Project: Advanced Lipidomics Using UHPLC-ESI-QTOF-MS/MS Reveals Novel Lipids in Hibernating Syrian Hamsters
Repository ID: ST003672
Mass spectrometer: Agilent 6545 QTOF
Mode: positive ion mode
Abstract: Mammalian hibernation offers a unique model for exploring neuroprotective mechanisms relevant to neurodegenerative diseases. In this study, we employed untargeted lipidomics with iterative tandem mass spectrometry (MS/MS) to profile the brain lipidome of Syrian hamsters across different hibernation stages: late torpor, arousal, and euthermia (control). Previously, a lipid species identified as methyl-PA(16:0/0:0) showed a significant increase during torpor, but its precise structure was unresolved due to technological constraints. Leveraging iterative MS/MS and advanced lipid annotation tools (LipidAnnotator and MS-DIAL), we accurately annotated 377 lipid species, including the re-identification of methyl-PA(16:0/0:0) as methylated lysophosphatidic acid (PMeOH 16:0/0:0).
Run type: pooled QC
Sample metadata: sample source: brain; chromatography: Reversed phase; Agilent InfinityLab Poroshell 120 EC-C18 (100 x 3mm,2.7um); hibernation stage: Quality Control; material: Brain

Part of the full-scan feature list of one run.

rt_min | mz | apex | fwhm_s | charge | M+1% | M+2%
7.36 | 834.567 | 4.1e3 | 5 | 1 | 52 | -
7.36 | 767.582 | 2.8e3 | 7 | - | - | -
7.36 | 544.456 | 2.3e3 | 20 | 1 | 47 | -
7.36 | 856.545 | 1.8e3 | 4 | - | - | -
7.36 | 1320.256 | 1.4e3 | 11 | 2 | 122 | -
7.36 | 779.572 | 1.2e3 | 10 | - | - | -
7.36 | 717.570 | 1.2e3 | 17 | - | - | -
7.36 | 1090.437 | 1.1e3 | 18 | - | - | -
7.36 | 590.598 | 9.6e2 | 27 | - | - | -
7.36 | 1283.257 | 8.2e2 | 4 | 1 | 117 | -
7.36 | 641.512 | 8.1e2 | 6 | - | - | -
7.36 | 768.574 | 8.0e2 | 5 | - | - | -
7.36 | 666.603 | 7.9e2 | 23 | - | - | -
7.36 | 1272.259 | 7.8e2 | 6 | 2 | 150 | -
7.38 | 984.491 | 3.3e3 | 21 | 1 | 57 | 22
7.38 | 770.569 | 2.3e3 | 9 | - | - | -
7.38 | 624.502 | 2.1e3 | 9 | - | - | -
7.38 | 1331.749 | 1.6e3 | 10 | 1 | 47 | -
7.38 | 625.514 | 1.2e3 | 18 | - | - | -
7.38 | 694.562 | 1.1e3 | 7 | - | - | -
7.38 | 654.552 | 7.7e2 | 11 | - | - | -
7.38 | 824.626 | 7.5e2 | 7 | - | - | -
7.40 | 682.557 | 4.7e3 | 8 | 1 | 40 | -
7.40 | 735.585 | 2.3e3 | 6 | 1 | 55 | -
7.40 | 896.478 | 1.3e3 | 20 | 1 | 51 | -
7.40 | 818.598 | 1.3e3 | 9 | 1 | 47 | -
7.40 | 752.522 | 1.2e3 | 7 | - | - | -
7.41 | 1642.102 | 2.2e3 | 7 | 1 | 101 | 64
7.41 | 820.582 | 2.1e3 | 19 | 1 | 81 | -
7.41 | 753.552 | 1.7e3 | 6 | - | - | -
7.41 | 880.650 | 1.1e3 | 7 | - | - | -
7.41 | 988.496 | 8.0e2 | 27 | - | - | -
7.43 | 940.653 | 4.0e3 | 8 | 1 | 56 | 18
7.43 | 828.474 | 2.2e3 | 15 | 1 | 53 | -
7.43 | 1000.475 | 1.1e3 | 18 | 1 | 59 | -
7.43 | 738.522 | 9.5e2 | 9 | - | - | -
7.43 | 646.483 | 7.9e2 | 5 | - | - | -
7.45 | 558.485 | 5.9e3 | 8 | 1 | 37 | -
7.45 | 865.523 | 2.6e3 | 8 | 1 | 67 | -
7.45 | 904.496 | 1.5e3 | 23 | - | - | -
7.45 | 868.543 | 1.2e3 | 8 | 1 | 58 | -
7.45 | 1294.274 | 1.2e3 | 9 | 2 | 124 | -
7.45 | 885.544 | 1.0e3 | 13 | 1 | 65 | -
7.45 | 974.510 | 9.5e2 | 8 | 1 | 71 | -
7.45 | 804.610 | 8.8e2 | 11 | - | - | -
7.45 | 1305.267 | 8.7e2 | 5 | 2 | 141 | -
7.45 | 1664.083 | 8.3e2 | 6 | 1 | 99 | -
7.45 | 944.481 | 8.3e2 | 17 | - | - | -
7.46 | 936.549 | 2.8e3 | 9 | 1 | 48 | -
7.46 | 913.528 | 2.6e3 | 9 | 1 | 55 | 22
7.46 | 886.514 | 1.6e3 | 9 | 1 | 50 | 42
7.46 | 1283.280 | 1.1e3 | 8 | 2 | 123 | -
7.46 | 684.561 | 1.0e3 | 11 | - | - | -
7.46 | 747.599 | 9.7e2 | 12 | - | - | -
7.46 | 574.460 | 9.3e2 | 6 | - | - | -
7.46 | 965.485 | 8.5e2 | 18 | 1 | 54 | -
7.46 | 350.326 | 7.6e2 | 10 | - | - | -
7.46 | 923.646 | 7.5e2 | 7 | - | - | -
7.48 | 603.534 | 7.1e3 | 14 | 1 | 49 | 12
7.48 | 775.547 | 9.7e2 | 14 | - | - | -
7.48 | 1016.497 | 9.5e2 | 8 | - | - | -
7.50 | 797.529 | 1.8e3 | 16 | 1 | 63 | -
7.50 | 819.512 | 9.5e2 | 7 | - | - | -
7.50 | 920.612 | 9.4e2 | 7 | 1 | 62 | -
7.50 | 805.579 | 9.3e2 | 5 | - | - | -
7.51 | 772.524 | 3.0e3 | 11 | 1 | 56 | 19
7.51 | 668.573 | 8.7e2 | 7 | - | - | -
7.51 | 172.115 | 8.6e2 | 33 | - | - | -
7.51 | 214.253 | 8.0e2 | 21 | - | - | -
7.53 | 1538.114 | 4.3e3 | 7 | 1 | 96 | 49
7.53 | 787.643 | 2.2e3 | 10 | - | - | -
7.53 | 942.482 | 1.3e3 | 19 | - | - | -
7.53 | 794.520 | 8.4e2 | 9 | - | - | -
7.55 | 1235.843 | 4.0e3 | 7 | 1 | 85 | 36
7.55 | 850.606 | 3.8e3 | 8 | 1 | 54 | 21
7.55 | 799.548 | 2.2e3 | 8 | 1 | 56 | -
7.55 | 1194.815 | 1.8e3 | 9 | 1 | 91 | 41
7.55 | 746.511 | 1.8e3 | 8 | 1 | 50 | -
7.55 | 542.514 | 1.7e3 | 11 | 1 | 44 | -
7.55 | 178.126 | 9.3e2 | 60 | - | - | -
7.55 | 1568.087 | 8.0e2 | 11 | 1 | 83 | -
7.55 | 1625.075 | 7.9e2 | 13 | - | - | -
7.55 | 669.576 | 7.7e2 | 8 | - | - | -
7.56 | 627.534 | 8.2e3 | 8 | 1 | 45 | 14
7.56 | 770.509 | 7.8e3 | 14 | 1 | 48 | -
7.56 | 857.600 | 5.7e3 | 8 | - | - | -
7.56 | 1464.098 | 5.5e3 | 7 | 1 | 83 | 40
7.56 | 816.574 | 2.2e3 | 8 | 1 | 72 | -
7.56 | 822.533 | 1.7e3 | 6 | - | - | -
7.56 | 936.493 | 1.2e3 | 12 | 1 | 56 | -
7.56 | 585.481 | 1.1e3 | 30 | 1 | 39 | -
7.56 | 843.512 | 1.0e3 | 6 | - | - | -
7.58 | 839.514 | 3.0e3 | 13 | - | - | -
7.58 | 846.597 | 2.6e3 | 18 | - | - | -
7.58 | 683.521 | 8.9e2 | 7 | - | - | -
7.58 | 943.487 | 7.6e2 | 15 | - | - | -
7.60 | 832.508 | 7.1e3 | 14 | 1 | 50 | -
7.60 | 719.593 | 4.4e3 | 9 | 1 | 43 | -
7.60 | 854.489 | 3.6e3 | 11 | 1 | 51 | -
7.61 | 779.569 | 7.5e3 | 8 | 1 | 50 | -
